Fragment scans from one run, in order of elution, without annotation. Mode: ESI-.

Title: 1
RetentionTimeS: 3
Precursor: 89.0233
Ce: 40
peak_list:
  89.0235: 999
  59.0128: 684
  62.3770: 262
  51.7724: 236
  58.7929: 219

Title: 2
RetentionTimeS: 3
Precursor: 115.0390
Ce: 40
peak_list:
  71.0492: 999
  115.0392: 483
  97.0282: 236
  82.0779: 141

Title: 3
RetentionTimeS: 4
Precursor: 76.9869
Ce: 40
peak_list:
  59.9841: 999
  62.5882: 82
  62.5919: 76
  66.0491: 73
  57.7186: 69

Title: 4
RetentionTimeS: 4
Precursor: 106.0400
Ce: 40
peak_list:
  106.0399: 999
  65.0134: 140
  56.0386: 113
  79.0046: 101

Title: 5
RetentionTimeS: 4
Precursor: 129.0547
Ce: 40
peak_list:
  59.0127: 999
  129.0548: 989
  57.0335: 834
  85.0650: 518

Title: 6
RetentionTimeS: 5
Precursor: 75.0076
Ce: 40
peak_list:
  75.0079: 999
  50.9567: 317

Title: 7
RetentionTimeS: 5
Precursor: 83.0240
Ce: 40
peak_list:
  83.0241: 999
  78.2970: 163
  72.1091: 160
  74.1089: 157
  68.7846: 135

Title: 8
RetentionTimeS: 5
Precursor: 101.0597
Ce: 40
peak_list:
  101.0597: 999
  63.4962: 369
  62.9943: 358

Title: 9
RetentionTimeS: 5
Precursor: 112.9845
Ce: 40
peak_list:
  68.9945: 999
  50.5631: 79
  69.8368: 77
  78.2955: 60

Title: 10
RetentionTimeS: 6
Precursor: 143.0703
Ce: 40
peak_list:
  143.0699: 999
  78.9292: 415
  123.1205: 391

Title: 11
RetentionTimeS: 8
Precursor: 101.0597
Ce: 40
peak_list:
  59.0126: 999
  76.2657: 393
  63.3982: 391
  80.4767: 386
  64.8762: 377
  79.7952: 355

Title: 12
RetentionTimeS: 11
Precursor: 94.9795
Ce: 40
peak_list:
  76.9689: 999
  94.9794: 497
  81.4509: 48
  89.5820: 44
  60.5941: 43
  52.1268: 42
  50.3863: 42

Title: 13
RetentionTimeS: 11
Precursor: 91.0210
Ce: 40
peak_list:
  74.9896: 999
  59.0128: 268
  59.9661: 199
  91.0212: 198
  75.9610: 88
  61.0406: 78

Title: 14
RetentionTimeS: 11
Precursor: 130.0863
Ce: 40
peak_list:
  130.0861: 999
  125.4800: 205
  57.9585: 196
  114.5466: 191
  127.5630: 182
  108.6385: 175
  64.8729: 173
  124.3421: 170
  90.1929: 170
  91.5383: 167
  105.4680: 162
  108.8055: 162

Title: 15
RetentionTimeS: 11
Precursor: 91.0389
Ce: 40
peak_list:
  74.9896: 999
  59.0127: 289
  59.9661: 173
  75.9612: 103
  50.0025: 70

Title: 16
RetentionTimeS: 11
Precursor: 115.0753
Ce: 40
peak_list:
  71.0492: 999
  115.0754: 466
  75.0827: 175
  97.0285: 166

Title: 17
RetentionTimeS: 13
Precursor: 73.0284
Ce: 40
peak_list:
  73.0283: 999
  51.1358: 983

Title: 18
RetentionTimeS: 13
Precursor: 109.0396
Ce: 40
peak_list:
  67.0289: 999
  109.0395: 603
  58.0287: 193
  68.9414: 188

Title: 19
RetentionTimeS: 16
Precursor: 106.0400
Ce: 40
peak_list:
  65.0134: 999
  66.0088: 102
  54.8357: 78

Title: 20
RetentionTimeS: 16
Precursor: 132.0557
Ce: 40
peak_list:
  91.0292: 999
  67.0292: 794
  132.0564: 762
  100.5659: 519
  88.6363: 408
  93.8116: 405
  57.2829: 380
  97.7484: 378

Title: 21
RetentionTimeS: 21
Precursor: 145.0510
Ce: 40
peak_list:
  118.0401: 999
  108.8516: 463
  103.1068: 432
  72.9243: 425
  67.0373: 386

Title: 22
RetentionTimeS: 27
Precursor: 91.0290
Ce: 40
peak_list:
  74.9896: 999
  91.0289: 198
  59.9661: 193
  50.0025: 162
  75.9611: 134
  56.0434: 63
  52.0381: 57

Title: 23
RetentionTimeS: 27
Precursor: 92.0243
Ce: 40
peak_list:
  65.0134: 999
  92.0249: 409
  53.9209: 241
  70.0461: 229

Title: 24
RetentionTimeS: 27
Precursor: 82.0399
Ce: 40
peak_list:
  58.9820: 999

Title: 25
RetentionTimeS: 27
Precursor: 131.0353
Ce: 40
peak_list:
  131.0352: 999
  89.0132: 564
  65.0133: 383
  100.5662: 208
  101.2258: 174
  114.3968: 167
  77.6417: 157

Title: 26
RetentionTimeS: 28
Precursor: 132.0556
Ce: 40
peak_list:
  69.8368: 999
  65.0134: 899
  110.4064: 855

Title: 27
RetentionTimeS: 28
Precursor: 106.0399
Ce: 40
peak_list:
  65.0133: 999
  66.0087: 65

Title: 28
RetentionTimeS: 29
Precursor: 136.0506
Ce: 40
peak_list:
  62.6784: 999

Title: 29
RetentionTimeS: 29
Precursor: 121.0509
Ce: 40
peak_list:
  121.0511: 999
  56.3762: 352
  86.9972: 330
  106.1716: 314

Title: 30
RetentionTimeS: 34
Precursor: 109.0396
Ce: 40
peak_list:
  85.7975: 999
  64.2320: 945
  80.8802: 884
  105.4620: 884

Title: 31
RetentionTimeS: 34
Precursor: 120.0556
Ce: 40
peak_list:
  120.0553: 999
  56.5703: 205
  53.7781: 150
  81.9185: 147
  60.7703: 146

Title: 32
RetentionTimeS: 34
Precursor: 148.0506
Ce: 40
peak_list:
  65.0135: 999
  148.0508: 762
  76.2105: 483
  102.5681: 472

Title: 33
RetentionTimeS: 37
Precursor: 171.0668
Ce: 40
peak_list:
  171.0665: 999
  65.0133: 441
  62.6786: 425
  78.2325: 342
  50.6600: 328
  85.7784: 302
  78.9165: 297

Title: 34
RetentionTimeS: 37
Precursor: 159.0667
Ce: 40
peak_list:
  132.0553: 999
  159.0666: 759
  106.0394: 734
  65.0131: 645
  157.1356: 638
  119.0476: 529
  118.0397: 487
  115.0826: 441
  50.9890: 420

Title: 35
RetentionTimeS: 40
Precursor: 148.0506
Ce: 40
peak_list:
  67.0289: 999
  108.0556: 755
  56.5490: 545
  78.7784: 490
  113.4752: 471
  54.6250: 470

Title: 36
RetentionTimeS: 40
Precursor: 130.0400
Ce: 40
peak_list:
  130.0398: 999
  65.0132: 725
  98.6144: 343
  69.0333: 327
  110.3148: 323
  91.7021: 306
  70.6916: 302
  115.4453: 297
  96.3354: 277

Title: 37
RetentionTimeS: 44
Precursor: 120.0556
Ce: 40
peak_list:
  54.0227: 999
  77.6732: 987
  51.9580: 944
  51.2139: 931
  110.5064: 899
  70.7259: 894
  68.7999: 794
  56.3261: 775
  50.6432: 762

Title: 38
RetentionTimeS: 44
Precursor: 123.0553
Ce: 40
peak_list:
  81.0449: 999
  123.0550: 748
  70.0974: 691
  52.0060: 457

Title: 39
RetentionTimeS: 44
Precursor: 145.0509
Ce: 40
peak_list:
  51.3080: 999
  131.0057: 926
  133.9886: 874
  79.3097: 847
  113.9044: 719
  50.1639: 715

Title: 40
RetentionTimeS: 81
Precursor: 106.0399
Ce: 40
peak_list:
  106.0399: 999
  65.0134: 235
  64.0180: 200
  53.0105: 30

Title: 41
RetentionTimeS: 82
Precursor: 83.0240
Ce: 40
peak_list:
  83.0239: 999
  62.6829: 176
  51.5851: 172
  70.9153: 169
  64.7496: 163

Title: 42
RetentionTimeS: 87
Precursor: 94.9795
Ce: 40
peak_list:
  76.9689: 999
  94.9796: 459

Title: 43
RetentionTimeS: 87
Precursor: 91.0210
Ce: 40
peak_list:
  74.9896: 999
  50.0025: 238
  59.9661: 235
  91.0217: 137

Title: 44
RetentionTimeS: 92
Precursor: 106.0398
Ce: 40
peak_list:
  65.0133: 999
  66.0087: 99

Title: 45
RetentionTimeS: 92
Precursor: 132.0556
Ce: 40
peak_list:
  91.0291: 999
  67.0291: 737
  132.0557: 712
  65.0137: 277
  105.0450: 167

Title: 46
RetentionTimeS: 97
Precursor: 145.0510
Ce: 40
peak_list:
  118.0396: 999
  89.4417: 217
  50.3161: 197
  77.9064: 193
  56.5477: 191
  68.0639: 191
  98.3864: 179
  69.2943: 161

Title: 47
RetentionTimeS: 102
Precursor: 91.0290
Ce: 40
peak_list:
  74.9896: 999
  91.0291: 357
  50.0023: 183
  59.9662: 174
  50.0177: 84

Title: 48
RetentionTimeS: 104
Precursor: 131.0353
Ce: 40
peak_list:
  131.0351: 999
  89.0132: 529
  65.0131: 305
  81.1707: 118
  53.3908: 116
  85.4019: 107

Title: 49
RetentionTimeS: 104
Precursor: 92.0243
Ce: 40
peak_list:
  65.0134: 999
  92.0242: 378
  88.3873: 322
  64.1513: 300
  60.6678: 283
  50.5699: 281
  67.4330: 277
  65.3328: 260

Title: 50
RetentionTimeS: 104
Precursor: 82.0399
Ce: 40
peak_list:
  69.8368: 999
  82.0398: 882
  69.4305: 781
  58.6326: 747

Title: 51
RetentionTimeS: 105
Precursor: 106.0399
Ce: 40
peak_list:
  65.0133: 999
  66.0086: 76

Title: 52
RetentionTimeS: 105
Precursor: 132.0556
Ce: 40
peak_list:
  65.0134: 999
  90.3158: 464
  115.4410: 388
  51.9971: 379
  100.5620: 355
  101.1668: 343
  67.7593: 339
  53.0927: 316

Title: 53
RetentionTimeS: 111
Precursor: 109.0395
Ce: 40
peak_list:
  78.2954: 999
  100.5641: 846
  88.3849: 769
  52.6918: 644
  51.3083: 630
  52.8199: 612
  94.1998: 597
  56.9881: 591
  98.9906: 584

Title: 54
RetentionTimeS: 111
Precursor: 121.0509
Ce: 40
peak_list:
  121.0508: 999
  69.8379: 918
  69.9002: 788
  60.9349: 771
  102.5351: 769
  74.8508: 730
  56.3502: 722
  79.1252: 687

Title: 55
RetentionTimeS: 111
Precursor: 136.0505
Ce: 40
peak_list:
  50.0558: 999
  115.4484: 989
  58.6833: 931
  88.3881: 900
  51.8914: 888
  80.3124: 878
  85.3816: 811

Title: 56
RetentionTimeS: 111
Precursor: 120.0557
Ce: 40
peak_list:
  120.0557: 999
  84.9585: 185
  57.5935: 175
  56.5670: 150

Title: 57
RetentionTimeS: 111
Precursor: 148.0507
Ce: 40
peak_list:
  148.0508: 999
  91.1897: 868
  111.5404: 867
  124.1340: 864
  52.7677: 856
  73.5553: 830
  95.8805: 825
  69.8348: 799
  58.7087: 784

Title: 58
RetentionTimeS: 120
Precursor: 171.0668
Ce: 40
peak_list:
  171.0667: 999
  144.0556: 470
  65.0136: 438
  157.1323: 357

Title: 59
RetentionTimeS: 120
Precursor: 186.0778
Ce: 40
peak_list:
  121.0507: 999
  50.8932: 619
  100.1759: 586
  70.9063: 564
  56.5474: 554

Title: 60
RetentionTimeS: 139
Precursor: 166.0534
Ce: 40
peak_list:
  166.0534: 999
  79.9561: 654
  62.6784: 134
  100.5633: 111
  52.5391: 109

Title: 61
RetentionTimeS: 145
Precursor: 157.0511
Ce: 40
peak_list:
  130.0403: 999
  157.0505: 651
  65.0134: 630
  115.0295: 354
  148.9211: 324

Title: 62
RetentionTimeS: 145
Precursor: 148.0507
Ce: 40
peak_list:
  67.0289: 999
  108.0553: 859
  109.0396: 646
  127.8346: 532

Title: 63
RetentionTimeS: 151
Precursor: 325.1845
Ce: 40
peak_list:
  216.8392: 999
  67.9902: 146
  56.9945: 136
  83.0509: 135

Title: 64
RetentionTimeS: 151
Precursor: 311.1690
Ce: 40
peak_list:
  217.0544: 999
  57.2430: 162
  226.2717: 159
  168.4055: 145
  58.0344: 140
  102.4554: 134
  53.6392: 124
  90.6802: 114

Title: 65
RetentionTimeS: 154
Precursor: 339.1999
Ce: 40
peak_list:
  215.2435: 999
  249.0390: 94
  133.8909: 90
  320.0461: 86
  157.1407: 75
  226.2836: 75
  81.0407: 73

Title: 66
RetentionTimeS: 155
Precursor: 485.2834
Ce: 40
peak_list:
  215.2408: 999
  485.2823: 661
  215.2164: 129
  187.0047: 92
  351.4137: 86
  133.8869: 82
  60.9814: 73
  89.0959: 67

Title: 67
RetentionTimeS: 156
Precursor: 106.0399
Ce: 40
peak_list:
  106.0400: 999
  65.0134: 212
  64.0181: 191
  70.0277: 49
  96.8625: 43
  88.0711: 42

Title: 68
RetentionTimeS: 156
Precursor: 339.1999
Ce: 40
peak_list:
  216.8359: 999
  339.2004: 214
  331.9646: 169
  226.2756: 149

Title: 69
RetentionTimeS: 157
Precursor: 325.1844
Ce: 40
peak_list:
  217.5970: 999
  100.5662: 199
  147.6205: 168
  88.3877: 164
  62.6788: 157
  187.9465: 146
  54.6923: 141
  93.1815: 139

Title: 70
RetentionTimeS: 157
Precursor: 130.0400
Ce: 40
peak_list:
  130.0398: 999
  65.0132: 324
  121.0743: 263
  93.9550: 244
  97.8970: 235

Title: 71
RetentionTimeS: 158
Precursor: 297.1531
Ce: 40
peak_list:
  297.1528: 999
  183.0112: 388
  224.1985: 300
  224.1777: 201
  109.8703: 196
  77.0101: 177
  64.9346: 168

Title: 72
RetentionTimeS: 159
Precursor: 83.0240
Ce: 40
peak_list:
  83.0239: 999
  51.3071: 203
  74.3220: 166
  56.3488: 152

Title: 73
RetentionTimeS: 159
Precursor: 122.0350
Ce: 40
peak_list:
  122.0353: 999
  86.6870: 954

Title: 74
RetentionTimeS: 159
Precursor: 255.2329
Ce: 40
peak_list:
  216.8331: 999
  50.8364: 114

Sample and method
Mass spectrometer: Thermo Q Exactive Orbitrap
Preparation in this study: DMEM plus 10% FBS, with or without 0.2 mM hydrogen peroxide for 30 min, frozen, extracted with methanol plus amino acid internal standards, dried, reconstituted. ZIC-pHILIC column, Q Exactive Orbitrap.
Study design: Cell culture medium (DMEM with 10% fetal bovine serum) was treated with or without hydrogen peroxide to find catabolic products of tryptophan. The metabolomes of treated and untreated medium were compared by untargeted LC-MS.
Material: DMEM with 10% fetal bovine serum
Run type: medium control
Sample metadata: chromatography: HILIC; SeQuant ZIC-pHILIC 5um polymer, 150x2.1mm; group: +DON
Project: Identifying a tryptophan derivative in hydrogen peroxide-treated cell culture medium
